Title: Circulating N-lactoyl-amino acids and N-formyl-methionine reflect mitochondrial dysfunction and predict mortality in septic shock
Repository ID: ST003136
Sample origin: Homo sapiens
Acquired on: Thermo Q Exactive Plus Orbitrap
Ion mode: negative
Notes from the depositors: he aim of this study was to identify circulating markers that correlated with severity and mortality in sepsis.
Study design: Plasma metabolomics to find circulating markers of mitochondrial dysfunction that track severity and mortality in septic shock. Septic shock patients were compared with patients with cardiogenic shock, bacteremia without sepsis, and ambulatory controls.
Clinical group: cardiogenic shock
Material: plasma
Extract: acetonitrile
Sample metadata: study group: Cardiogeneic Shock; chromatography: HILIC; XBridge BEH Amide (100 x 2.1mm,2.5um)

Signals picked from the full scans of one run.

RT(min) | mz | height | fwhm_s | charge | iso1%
6.97 | 240.007 | 2.9e4 | 15 | - | -
6.99 | 133.014 | 9.2e5 | 57 | 1 | 5
6.99 | 342.000 | 6.7e5 | 25 | - | -
6.99 | 100.986 | 2.5e5 | 17 | - | -
6.99 | 122.025 | 8.8e4 | 83 | - | -
6.99 | 117.016 | 8.8e4 | 45 | - | -
6.99 | 715.066 | 3.1e4 | 16 | - | -
6.99 | 219.051 | 2.9e4 | 16 | - | -
7.01 | 91.030 | 2.4e5 | 114 | - | -
7.01 | 143.916 | 1.4e5 | 72 | - | -
7.01 | 286.974 | 1.0e5 | 65 | - | -
7.01 | 74.025 | 9.1e4 | 182 | - | -
7.01 | 99.926 | 5.5e4 | 78 | - | -
7.01 | 537.010 | 3.4e4 | 37 | - | -
7.01 | 590.006 | 2.9e4 | 30 | - | -
7.03 | 253.032 | 9.0e4 | 21 | - | -
7.03 | 143.108 | 6.9e4 | 292 | - | -
7.03 | 118.942 | 6.7e4 | 77 | - | -
7.03 | 141.011 | 6.0e4 | 11 | - | -
7.03 | 164.978 | 4.9e4 | 67 | - | -
7.03 | 300.005 | 4.3e4 | 17 | - | -
7.03 | 343.978 | 4.2e4 | 25 | - | -
7.03 | 177.040 | 4.0e4 | 484 | - | -
7.03 | 122.036 | 3.2e4 | 30 | - | -
7.05 | 296.038 | 2.9e5 | 31 | 1 | 10
7.05 | 307.152 | 9.1e4 | 6 | - | -
7.05 | 313.172 | 6.9e4 | 10 | - | -
7.05 | 103.004 | 5.8e4 | 104 | - | -
7.05 | 227.087 | 4.7e4 | 67 | - | -
7.05 | 508.001 | 3.4e4 | 26 | - | -
7.08 | 260.999 | 3.6e5 | 21 | 1 | 6
7.08 | 300.991 | 1.1e5 | 19 | - | -
7.08 | 151.984 | 1.1e5 | 18 | - | -
7.08 | 74.007 | 5.3e4 | 16 | - | -
7.08 | 382.994 | 5.0e4 | 15 | - | -
7.08 | 276.973 | 4.4e4 | 20 | - | -
7.08 | 553.090 | 4.2e4 | 10 | - | -
7.08 | 597.054 | 3.4e4 | 13 | - | -
7.10 | 120.012 | 4.1e5 | 20 | - | -
7.10 | 145.014 | 5.4e4 | 76 | - | -
7.12 | 147.030 | 2.9e5 | 96 | - | -
7.12 | 343.003 | 1.1e5 | 24 | - | -
7.12 | 240.015 | 7.0e4 | 20 | - | -
7.12 | 200.945 | 6.7e4 | 60 | - | -
7.12 | 320.062 | 6.3e4 | 5 | - | -
7.12 | 575.071 | 3.6e4 | 13 | - | -
7.12 | 352.946 | 3.5e4 | 65 | - | -
7.12 | 282.949 | 3.2e4 | 38 | - | -
7.14 | 165.040 | 1.9e5 | 131 | - | -
7.14 | 368.976 | 4.8e4 | 62 | - | -
7.14 | 358.976 | 3.4e4 | 60 | - | -
7.16 | 195.051 | 3.8e5 | 111 | - | -
7.16 | 174.041 | 1.2e5 | 67 | - | -
7.16 | 270.943 | 6.2e4 | 65 | - | -
7.16 | 202.120 | 3.4e4 | 14 | - | -
7.16 | 349.089 | 3.4e4 | 8 | - | -
7.18 | 328.985 | 1.1e5 | 69 | - | -
7.18 | 191.056 | 4.6e4 | 49 | - | -
7.18 | 220.887 | 3.3e4 | 77 | - | -
7.18 | 149.045 | 3.1e4 | 96 | - | -
7.20 | 135.030 | 3.8e5 | 123 | - | -
7.20 | 239.029 | 3.5e4 | 11 | - | -
7.20 | 221.060 | 3.4e4 | 13 | - | -
7.20 | 240.001 | 3.1e4 | 43 | - | -
7.22 | 85.005 | 2.3e5 | 142 | - | -
7.22 | 131.035 | 7.9e4 | 403 | - | -
7.22 | 384.951 | 3.3e4 | 56 | - | -
7.24 | 368.059 | 9.1e4 | 14 | - | -
7.24 | 144.976 | 4.6e4 | 79 | - | -
7.24 | 410.988 | 4.6e4 | 62 | - | -
7.29 | 146.046 | 2.2e5 | 126 | - | -
7.33 | 425.081 | 5.4e4 | 20 | - | -
7.35 | 191.012 | 7.4e4 | 30 | - | -
7.35 | 345.015 | 5.7e4 | 66 | - | -
7.37 | 302.147 | 3.3e4 | 6 | - | -
7.39 | 273.891 | 3.9e4 | 60 | - | -
7.39 | 182.013 | 3.1e4 | 126 | - | -
7.41 | 204.971 | 2.0e5 | 67 | - | -
7.41 | 167.021 | 1.1e5 | 90 | - | -
7.41 | 286.917 | 3.7e4 | 61 | - | -
7.44 | 455.007 | 8.9e4 | 67 | - | -
7.44 | 213.002 | 4.3e4 | 137 | - | -
7.44 | 188.939 | 3.1e4 | 64 | - | -
7.46 | 274.141 | 8.9e4 | 9 | - | -
7.46 | 328.028 | 2.9e4 | 76 | - | -
7.52 | 344.004 | 8.4e4 | 14 | - | -
7.54 | 180.952 | 4.4e4 | 69 | - | -
7.54 | 223.118 | 3.8e4 | 10 | - | -
7.56 | 201.136 | 3.0e5 | 12 | 1 | 9
7.58 | 204.913 | 4.7e4 | 64 | - | -
7.58 | 82.954 | 4.0e4 | 70 | - | -
7.58 | 283.139 | 3.3e4 | 9 | - | -
7.61 | 181.010 | 5.4e5 | 305 | - | -
7.61 | 114.980 | 6.7e4 | 276 | - | -
7.61 | 116.973 | 4.6e4 | 63 | - | -
7.63 | 72.993 | 8.8e4 | 491 | - | -
7.63 | 302.948 | 7.0e4 | 65 | - | -
7.63 | 182.989 | 5.6e4 | 70 | - | -
7.63 | 183.016 | 5.3e4 | 99 | - | -
7.65 | 141.012 | 3.0e4 | 19 | - | -
7.67 | 344.959 | 6.2e4 | 55 | - | -
7.67 | 368.919 | 3.0e4 | 61 | - | -
7.69 | 246.981 | 2.7e5 | 70 | - | -
7.71 | 116.960 | 4.1e4 | 118 | - | -
7.74 | 295.005 | 3.9e4 | 66 | - | -
7.78 | 282.958 | 1.9e5 | 42 | - | -
7.80 | 220.945 | 1.3e5 | 67 | - | -
7.80 | 262.955 | 1.2e5 | 65 | - | -
7.82 | 276.950 | 4.1e4 | 32 | - | -
7.82 | 278.987 | 3.2e4 | 66 | - | -
7.84 | 254.961 | 3.2e4 | 44 | - | -
7.87 | 263.013 | 1.2e5 | 70 | - | -
7.87 | 380.935 | 6.1e4 | 41 | - | -
7.87 | 158.970 | 3.2e4 | 143 | - | -
7.87 | 213.078 | 2.9e4 | 135 | - | -
7.87 | 360.935 | 2.9e4 | 45 | - | -
7.89 | 256.950 | 2.9e4 | 31 | - | -
7.91 | 298.932 | 1.1e5 | 40 | - | -
7.91 | 364.961 | 8.1e4 | 46 | - | -
7.93 | 200.986 | 1.1e5 | 61 | - | -
7.93 | 196.983 | 6.3e4 | 70 | - | -
7.93 | 200.955 | 5.0e4 | 49 | - | -
7.93 | 278.932 | 3.0e4 | 31 | - | -
7.93 | 446.965 | 2.9e4 | 51 | - | -
7.97 | 116.929 | 6.0e5 | 96 | - | -
7.97 | 269.123 | 3.6e4 | 8 | - | -
7.99 | 187.120 | 1.8e5 | 10 | - | -
7.99 | 139.026 | 4.7e4 | 106 | - | -
8.01 | 213.086 | 1.3e5 | 10 | - | -
8.01 | 278.001 | 4.6e4 | 89 | - | -
8.04 | 359.093 | 5.3e4 | 11 | - | -
8.04 | 397.048 | 4.3e4 | 7 | - | -
8.04 | 235.079 | 3.5e4 | 11 | - | -
8.04 | 122.036 | 3.3e4 | 42 | - | -
8.04 | 173.094 | 3.2e4 | 13 | - | -
8.04 | 413.023 | 3.2e4 | 21 | - | -
8.06 | 255.108 | 8.0e5 | 13 | 1 | 8
8.06 | 195.086 | 2.9e5 | 13 | 1 | 7
8.06 | 305.048 | 2.7e5 | 21 | - | -
8.06 | 277.089 | 1.9e5 | 13 | - | -
8.06 | 375.067 | 1.1e5 | 11 | - | -
8.06 | 327.176 | 9.4e4 | 9 | - | -
8.06 | 171.075 | 5.7e4 | 27 | - | -
8.06 | 178.059 | 5.6e4 | 13 | - | -
8.06 | 451.201 | 5.4e4 | 10 | - | -
8.06 | 391.041 | 5.2e4 | 17 | - | -
8.06 | 419.114 | 5.1e4 | 12 | - | -
8.06 | 285.155 | 3.8e4 | 7 | - | -
8.06 | 216.135 | 3.7e4 | 12 | - | -
8.06 | 317.083 | 3.0e4 | 18 | - | -
8.08 | 293.063 | 2.5e5 | 16 | 1 | 7
8.08 | 369.198 | 2.0e5 | 10 | 1 | 15
8.08 | 271.082 | 1.8e5 | 16 | 1 | 9
8.08 | 337.111 | 1.5e5 | 13 | - | -
8.08 | 347.216 | 8.5e4 | 10 | - | -
8.08 | 174.102 | 7.6e4 | 13 | - | -
8.08 | 299.074 | 3.9e4 | 13 | - | -
8.08 | 211.060 | 3.3e4 | 13 | - | -
8.10 | 156.078 | 6.9e4 | 12 | - | -
8.10 | 145.050 | 4.0e4 | 162 | - | -
8.10 | 353.085 | 3.7e4 | 16 | - | -
8.10 | 467.175 | 3.5e4 | 10 | - | -
8.10 | 221.031 | 3.4e4 | 49 | - | -
8.12 | 189.125 | 1.6e5 | 10 | - | -
8.12 | 175.072 | 4.6e4 | 100 | - | -
8.12 | 487.177 | 3.5e4 | 17 | - | -
8.12 | 96.978 | 2.9e4 | 91 | - | -
8.14 | 331.100 | 7.3e4 | 16 | - | -
8.14 | 185.076 | 4.1e4 | 113 | - | -
8.14 | 147.041 | 4.0e4 | 23 | - | -
8.14 | 231.063 | 3.7e4 | 15 | - | -
8.14 | 309.037 | 3.6e4 | 13 | - | -
8.14 | 168.078 | 3.0e4 | 27 | - | -
8.16 | 182.032 | 4.0e5 | 118 | 1 | 7
8.16 | 341.192 | 2.1e5 | 11 | 1 | 11
8.16 | 293.176 | 2.1e5 | 222 | 1 | 19
8.16 | 313.186 | 2.0e5 | 15 | - | -
8.16 | 107.046 | 1.1e5 | 89 | - | -
8.16 | 104.036 | 9.1e4 | 99 | - | -
8.16 | 361.111 | 5.7e4 | 13 | - | -
8.16 | 423.195 | 5.2e4 | 12 | - | -
8.16 | 461.152 | 4.6e4 | 11 | - | -
8.16 | 178.072 | 4.2e4 | 23 | - | -
8.16 | 105.019 | 3.3e4 | 95 | - | -
8.16 | 512.082 | 3.2e4 | 17 | - | -
8.18 | 159.114 | 8.6e5 | 9 | 1 | 8
8.18 | 185.091 | 2.3e5 | 17 | - | -
8.18 | 146.095 | 1.3e5 | 11 | - | -
8.18 | 313.089 | 1.2e5 | 13 | - | -
8.18 | 155.046 | 1.1e5 | 94 | - | -
8.18 | 131.046 | 9.9e4 | 32 | - | -
8.18 | 118.051 | 9.8e4 | 89 | - | -
8.18 | 320.063 | 9.4e4 | 16 | 1 | 18
8.18 | 299.170 | 8.0e4 | 21 | - | -
8.18 | 229.081 | 7.0e4 | 17 | - | -
8.18 | 321.060 | 6.3e4 | 16 | - | -
8.18 | 241.086 | 5.2e4 | 16 | - | -
8.18 | 197.093 | 3.8e4 | 35 | - | -
8.18 | 132.080 | 3.5e4 | 18 | - | -
8.18 | 333.079 | 3.3e4 | 10 | - | -
